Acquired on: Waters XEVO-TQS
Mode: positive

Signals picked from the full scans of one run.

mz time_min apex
249.650 1.41 5.4e7
250.419 1.41 4.6e7
249.586 1.41 4.2e7
250.483 1.41 3.8e7
250.547 1.41 2.3e7
249.522 1.41 2.0e7
131.056 1.41 1.6e7
131.120 1.41 1.3e7
251.123 1.41 1.0e7
250.931 1.41 9.6e6
250.803 1.41 8.3e6
86.996 1.41 6.2e6
227.495 1.41 6.2e6
131.440 1.41 6.0e6
128.302 1.41 4.6e6
131.504 1.41 3.9e6
171.144 1.41 3.9e6
127.854 1.41 3.9e6
74.187 1.41 3.6e6
226.918 1.44 9.6e6
246.192 1.44 8.9e6
757.936 1.44 7.0e6
246.064 1.44 6.4e6
758.321 1.44 6.1e6
178.380 1.44 5.9e6
245.872 1.44 5.8e6
246.256 1.44 5.5e6
245.808 1.44 4.0e6
190.034 1.44 3.8e6
758.577 1.48 7.0e6
758.449 1.48 6.2e6
759.281 1.48 6.2e6
111.075 1.48 5.4e6
126.125 1.48 5.1e6
126.189 1.48 5.1e6
125.997 1.48 4.7e6
128.110 1.48 3.8e6
128.238 1.48 3.8e6
283.139 1.51 1.2e7
283.011 1.51 1.1e7
283.203 1.51 1.1e7
283.075 1.51 9.6e6
282.883 1.51 9.1e6
239.085 1.51 8.6e6
758.128 1.51 8.3e6
282.947 1.51 8.2e6
239.149 1.51 7.7e6
238.893 1.51 7.6e6
238.957 1.51 7.3e6
239.213 1.51 6.8e6
239.021 1.51 6.6e6
238.829 1.51 6.4e6
238.765 1.51 6.3e6
239.277 1.51 5.6e6
239.341 1.51 5.5e6
127.918 1.51 5.1e6
758.192 1.55 6.3e6
758.769 1.55 4.9e6
759.089 1.55 3.4e6
177.803 1.58 6.3e6
111.267 1.58 5.6e6
382.128 1.58 5.3e6
382.192 1.58 5.1e6
195.093 1.58 5.1e6
758.384 1.58 4.7e6
382.384 1.58 4.5e6
381.680 1.58 4.4e6
295.177 1.58 4.1e6
109.090 1.61 9.2e6
109.218 1.61 8.4e6
109.154 1.61 8.0e6
108.706 1.61 7.9e6
109.282 1.61 6.4e6
194.837 1.61 6.1e6
109.026 1.61 6.1e6
195.221 1.61 5.9e6
195.349 1.61 5.6e6
194.773 1.61 5.3e6
237.100 1.61 4.6e6
195.413 1.61 4.6e6
178.444 1.61 4.4e6
177.227 1.61 3.3e6
197.270 1.61 3.3e6
227.046 1.65 1.6e7
227.110 1.65 1.5e7
226.854 1.65 1.4e7
226.982 1.65 1.4e7
227.239 1.65 1.3e7
226.790 1.65 1.3e7
226.918 1.65 1.2e7
227.175 1.65 1.2e7
226.726 1.65 1.2e7
227.303 1.65 1.2e7
227.431 1.65 1.1e7
227.367 1.65 1.1e7
758.513 1.65 7.3e6
227.623 1.65 6.4e6
143.031 1.65 3.2e6
282.819 1.68 1.1e7
283.395 1.68 9.9e6
282.755 1.68 9.0e6
206.812 1.68 6.4e6
300.299 1.68 5.8e6
207.196 1.68 5.8e6
294.857 1.68 3.9e6
382.320 1.68 3.7e6
344.031 1.72 1.7e7
344.095 1.72 1.3e7
344.607 1.72 9.9e6
195.029 1.72 7.0e6
195.157 1.72 5.9e6
148.346 1.72 5.5e6
194.901 1.72 5.4e6
195.285 1.72 4.9e6
74.059 1.72 3.1e6
297.866 1.75 3.6e7
297.994 1.75 3.6e7
298.186 1.75 3.5e7
297.802 1.75 3.4e7
298.314 1.75 3.4e7
297.738 1.75 3.0e7
298.378 1.75 2.9e7
297.674 1.75 2.4e7
298.442 1.75 2.3e7
297.610 1.75 2.3e7
298.506 1.75 1.8e7
297.546 1.75 1.5e7
299.083 1.75 7.0e6
238.252 1.75 6.0e6
194.965 1.75 4.2e6
298.058 1.78 4.2e7
297.930 1.78 4.0e7
298.122 1.78 3.9e7
298.250 1.78 3.9e7
145.721 1.78 1.8e7
237.932 1.78 8.2e6
238.188 1.78 7.4e6
298.698 1.78 7.1e6
148.282 1.78 6.6e6
294.729 1.78 3.6e6
73.611 1.78 2.9e6
327.064 1.82 1.6e7
344.351 1.82 1.5e7
344.287 1.82 1.5e7
344.223 1.82 1.5e7
343.967 1.82 1.4e7
344.415 1.82 1.3e7
344.159 1.82 1.3e7
343.839 1.82 1.3e7
326.936 1.82 1.2e7
344.479 1.82 1.2e7
343.775 1.82 1.2e7
326.871 1.82 1.1e7
327.320 1.82 1.0e7
327.128 1.82 1.0e7
327.000 1.82 9.8e6
327.256 1.82 9.8e6
327.192 1.82 9.1e6
327.384 1.82 8.2e6
275.071 1.82 8.0e6
274.943 1.82 7.9e6
326.807 1.82 7.8e6
327.448 1.82 7.6e6
178.252 1.82 7.6e6
274.879 1.82 7.3e6
326.679 1.82 7.0e6
758.064 1.82 6.4e6
274.687 1.82 5.6e6
104.159 1.82 4.9e6
758.641 1.82 3.7e6
177.547 1.82 2.9e6
147.386 1.85 4.9e7
145.913 1.85 2.0e7
145.593 1.85 1.6e7
147.898 1.85 1.0e7
148.026 1.85 9.2e6
275.199 1.85 9.2e6
147.834 1.85 8.8e6
275.135 1.85 8.6e6
147.962 1.85 8.5e6
326.743 1.85 8.4e6
275.007 1.85 8.2e6
274.815 1.85 6.7e6
281.026 1.85 5.2e6
177.611 1.85 4.9e6
194.197 1.85 4.0e6
295.241 1.85 3.7e6
234.987 1.85 3.1e6
147.194 1.89 1.3e8
147.322 1.89 7.6e7
188.049 1.89 1.6e7
145.657 1.89 1.6e7
188.177 1.89 1.6e7
188.113 1.89 1.5e7
187.921 1.89 1.5e7
187.985 1.89 1.5e7
188.369 1.89 1.3e7
187.793 1.89 1.2e7
188.305 1.89 1.2e7
187.601 1.89 1.2e7
147.514 1.89 1.1e7
188.241 1.89 1.1e7
147.770 1.89 8.8e6
147.706 1.89 8.7e6
192.083 1.89 7.0e6
192.019 1.89 5.8e6
192.276 1.89 5.5e6
103.903 1.89 5.1e6
292.744 1.89 4.9e6
238.316 1.89 4.0e6
192.468 1.89 3.9e6
237.292 1.89 3.5e6
178.764 1.89 2.9e6
146.233 1.92 1.7e7
237.420 1.92 6.0e6
191.827 1.92 5.9e6
237.036 1.92 5.6e6
192.340 1.92 5.5e6
236.523 1.92 5.2e6
192.212 1.92 5.2e6
192.148 1.92 5.0e6
103.711 1.92 4.5e6
236.972 1.92 4.2e6
293.448 1.92 4.1e6
237.164 1.92 3.9e6
221.988 1.92 3.7e6
236.587 1.92 3.7e6
388.210 1.95 2.3e7
710.114 1.95 2.3e7
147.450 1.95 2.1e7
388.530 1.95 1.9e7
388.402 1.95 1.7e7
371.179 1.95 8.9e6
237.868 1.95 7.8e6
237.484 1.95 7.4e6
758.769 1.95 6.4e6
292.872 1.95 5.2e6
104.223 1.95 4.1e6
117.992 1.95 3.2e6
122.539 1.95 2.5e6
233.514 1.99 2.3e7
237.676 1.99 7.7e6
237.356 1.99 5.9e6
144.248 1.99 5.7e6
206.619 1.99 3.5e6
295.369 1.99 3.0e6
145.400 2.02 8.4e7
431.940 2.02 2.6e7
432.068 2.02 2.4e7
432.708 2.02 1.5e7
433.157 2.02 9.2e6
144.184 2.02 4.7e6
294.664 2.02 3.5e6
280.706 2.02 3.2e6
324.630 2.02 2.7e6
285.188 2.02 2.7e6
144.440 2.06 1.3e8
146.745 2.06 1.3e8
146.425 2.06 7.0e7
145.849 2.06 1.9e7
148.218 2.06 7.8e6
381.552 2.06 3.2e6
146.297 2.09 1.6e7
234.731 2.09 4.1e6
294.985 2.09 3.9e6
145.785 2.12 1.9e7
103.839 2.12 5.5e6
206.940 2.12 5.2e6
103.775 2.12 4.9e6
103.647 2.12 4.8e6
130.159 2.12 3.3e6
280.834 2.12 3.1e6
147.001 2.16 1.3e8
146.553 2.16 1.1e8
147.258 2.16 1.0e8
146.489 2.16 9.5e7
144.376 2.16 8.9e7
146.361 2.16 3.0e7
235.755 2.16 2.6e7
476.309 2.16 1.9e7
146.169 2.16 1.9e7
476.117 2.16 1.8e7
476.245 2.16 1.7e7
476.181 2.16 1.7e7
476.437 2.16 1.6e7
475.989 2.16 1.6e7
475.925 2.16 1.5e7
476.373 2.16 1.5e7
476.501 2.16 1.4e7
476.565 2.16 1.4e7
144.312 2.16 1.4e7
475.733 2.16 1.0e7
476.629 2.16 9.8e6
476.693 2.16 9.3e6
130.095 2.16 4.8e6
103.583 2.16 4.2e6
130.223 2.16 3.7e6
322.774 2.16 3.3e6
147.065 2.19 1.3e8
145.336 2.19 1.3e8
147.130 2.19 1.3e8
146.681 2.19 1.3e8
146.617 2.19 1.2e8
234.026 2.19 3.1e7
233.834 2.19 3.0e7
233.898 2.19 3.0e7
234.154 2.19 2.9e7
233.770 2.19 2.9e7
235.691 2.19 2.9e7
235.819 2.19 2.6e7
235.563 2.19 2.3e7
236.139 2.19 2.3e7
234.218 2.19 2.2e7
235.499 2.19 2.0e7
146.041 2.19 1.9e7
146.105 2.19 1.7e7
234.282 2.19 1.7e7
233.386 2.19 1.4e7
236.331 2.19 1.2e7
147.578 2.19 9.7e6
147.642 2.19 9.5e6
237.804 2.19 9.0e6
237.740 2.19 7.4e6
236.459 2.19 6.3e6
194.389 2.19 4.3e6
758.192 2.19 4.1e6
222.180 2.19 3.7e6
234.987 2.19 3.7e6
381.487 2.19 3.4e6
103.519 2.19 3.2e6
221.091 2.19 2.9e6
146.937 2.23 1.3e8
236.075 2.23 2.5e7
149.051 2.23 1.1e7
148.090 2.23 1.0e7
148.923 2.23 8.9e6
148.154 2.23 8.6e6
148.987 2.23 8.4e6
148.602 2.23 7.6e6
148.859 2.23 7.5e6
238.124 2.23 7.4e6
609.283 2.23 7.3e6
148.794 2.23 7.0e6
149.115 2.23 6.9e6
149.179 2.23 6.6e6
235.307 2.23 6.2e6
148.730 2.23 6.1e6
234.666 2.23 3.4e6
234.602 2.23 3.2e6
171.400 2.23 2.7e6
145.465 2.26 4.3e7
519.973 2.26 2.1e7
145.529 2.26 2.0e7
145.977 2.26 2.0e7
519.909 2.26 1.9e7
520.037 2.26 1.9e7
520.549 2.26 1.6e7
519.845 2.26 1.6e7
235.371 2.26 1.2e7
520.677 2.26 1.2e7
172.296 2.26 9.8e6
171.784 2.26 8.5e6
237.996 2.26 7.4e6
171.848 2.26 7.2e6
149.243 2.26 7.1e6
109.154 2.26 6.8e6
148.666 2.26 6.8e6
172.360 2.26 6.8e6
149.307 2.26 6.4e6
172.040 2.26 6.3e6
194.197 2.26 6.0e6
233.322 2.26 5.9e6
104.095 2.26 5.4e6
193.941 2.26 4.7e6
236.844 2.26 4.7e6
194.133 2.26 4.5e6
194.005 2.26 4.3e6
236.716 2.26 4.3e6
104.031 2.26 4.2e6
194.069 2.26 4.2e6
171.208 2.26 4.1e6
217.057 2.26 4.0e6
194.261 2.26 3.9e6
171.144 2.26 3.7e6
144.184 2.26 3.6e6
194.325 2.26 3.5e6
322.902 2.26 2.9e6
520.165 2.29 2.3e7
520.293 2.29 2.2e7
520.101 2.29 2.2e7
520.421 2.29 1.9e7
520.357 2.29 1.8e7
520.229 2.29 1.8e7
520.485 2.29 1.7e7
520.613 2.29 1.4e7
171.912 2.29 9.5e6
172.168 2.29 9.2e6
171.976 2.29 8.5e6
172.232 2.29 7.9e6
108.962 2.29 7.8e6
